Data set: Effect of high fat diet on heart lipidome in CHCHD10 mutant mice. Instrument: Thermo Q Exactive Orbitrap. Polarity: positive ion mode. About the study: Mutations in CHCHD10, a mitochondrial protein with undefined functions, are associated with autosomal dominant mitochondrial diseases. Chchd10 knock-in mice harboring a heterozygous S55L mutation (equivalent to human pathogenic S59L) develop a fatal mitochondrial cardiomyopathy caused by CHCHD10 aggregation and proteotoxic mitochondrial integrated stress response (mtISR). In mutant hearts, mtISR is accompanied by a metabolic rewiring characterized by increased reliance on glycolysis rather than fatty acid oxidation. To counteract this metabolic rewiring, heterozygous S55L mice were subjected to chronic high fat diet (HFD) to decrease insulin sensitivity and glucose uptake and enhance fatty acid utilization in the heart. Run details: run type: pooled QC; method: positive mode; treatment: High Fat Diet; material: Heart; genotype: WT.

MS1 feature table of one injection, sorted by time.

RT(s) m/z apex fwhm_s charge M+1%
120 416.0020 7.6e5 9 - -
120 578.9734 7.4e5 6 - -
120 273.0176 7.4e5 7 - -
120 813.0272 7.2e5 4 - -
120 457.0425 7.0e5 7 - -
120 739.9471 7.0e5 6 - -
120 438.1125 7.0e5 7 - -
120 730.0268 6.7e5 6 - -
120 426.0688 6.6e5 6 - -
120 295.0466 6.5e5 7 - -
120 642.9685 6.0e5 9 - -
120 491.9145 6.0e5 6 - -
120 902.9144 5.9e5 6 - -
120 315.1420 5.8e5 7 - -
120 567.0576 5.8e5 6 - -
120 664.0354 5.6e5 4 - -
120 666.1125 5.5e5 6 - -
120 682.0860 5.3e5 6 - -
120 795.1035 5.3e5 4 - -
120 583.0315 5.3e5 6 - -
120 864.9604 5.3e5 4 - -
120 470.0136 4.9e5 7 - -
120 279.1907 4.8e5 9 - -
120 529.1015 4.8e5 4 - -
120 332.0955 4.6e5 7 - -
120 926.8942 4.5e5 4 - -
120 503.0603 4.5e5 6 - -
120 551.1305 4.3e5 4 - -
120 910.9220 4.2e5 6 - -
120 767.9829 4.2e5 6 - -
120 855.0407 4.2e5 6 - -
120 491.9952 4.0e5 6 - -
120 752.0093 3.9e5 6 - -
120 783.9927 3.9e5 7 - -
120 620.0803 3.8e5 7 - -
121 269.0873 4.9e6 10 1 10
121 400.1566 3.7e6 10 1 18
121 276.1798 3.0e6 10 1 16
121 575.1236 1.4e6 10 - -
121 457.3008 7.7e5 7 - -
121 629.3130 7.1e5 7 - -
121 415.1562 6.8e5 7 - -
121 264.1424 5.9e5 9 - -
121 522.1193 5.1e5 6 - -
121 559.1494 5.0e5 6 - -
121 284.0981 4.6e5 7 - -
121 673.3390 4.5e5 6 - -
121 474.0681 4.5e5 12 - -
121 525.2844 4.2e5 10 - -
121 537.1677 4.0e5 6 - -
121 599.5469 3.9e5 11 1 56
123 497.2348 1.9e6 9 1 23
123 520.3319 1.5e6 9 1 25
123 541.2610 1.4e6 7 - -
123 585.2871 1.0e6 9 - -
123 564.3577 1.0e6 7 1 27
123 608.3839 5.5e5 7 1 36
123 300.2771 3.9e5 10 - -
123 652.4095 3.8e5 7 - -
124 365.1563 3.6e6 7 1 20
124 409.1824 3.2e6 9 1 18
124 453.2085 2.4e6 9 1 21
124 432.2800 2.2e6 7 1 19
124 388.2531 2.1e6 9 - -
124 476.3056 1.9e6 9 1 24
124 371.2267 5.9e5 7 - -
124 443.0814 5.8e5 9 - -
124 415.2526 4.0e5 7 - -
126 321.1302 1.8e6 9 1 13
126 344.2271 1.7e6 9 1 17
126 277.1041 1.1e6 7 - -
126 300.2009 9.3e5 7 1 14
126 283.1743 4.7e5 7 - -
126 258.1694 4.5e5 9 - -
126 327.2004 3.9e5 9 - -
127 304.2111 7.4e6 10 1 17
127 260.1851 9.3e5 9 1 14
127 298.0962 8.2e5 10 1 15
127 258.0733 7.6e5 7 - -
129 361.1385 5.0e5 10 1 27
130 317.0924 6.2e5 10 1 15
131 359.1028 1.9e6 8 1 13
131 646.3994 6.0e5 8 1 33
133 558.3473 1.0e6 8 1 26
133 602.3733 8.8e5 8 1 30
133 330.2267 7.1e5 8 1 22
133 579.2764 4.8e5 8 1 21
134 310.2004 1.3e6 8 1 18
134 286.2005 9.5e5 9 1 16
134 514.3213 8.2e5 8 1 29
134 498.2873 4.7e5 8 1 35
134 535.2505 3.8e5 8 1 31
135 533.3246 1.1e6 8 1 30
135 470.2951 6.8e5 8 1 26
135 462.2662 6.1e5 8 1 34
135 480.2768 5.7e5 9 1 35
136 426.2687 3.9e5 7 1 21
138 288.2162 7.8e5 7 1 18
140 586.3785 4.3e5 6 1 28
140 332.2422 9.0e6 9 1 19
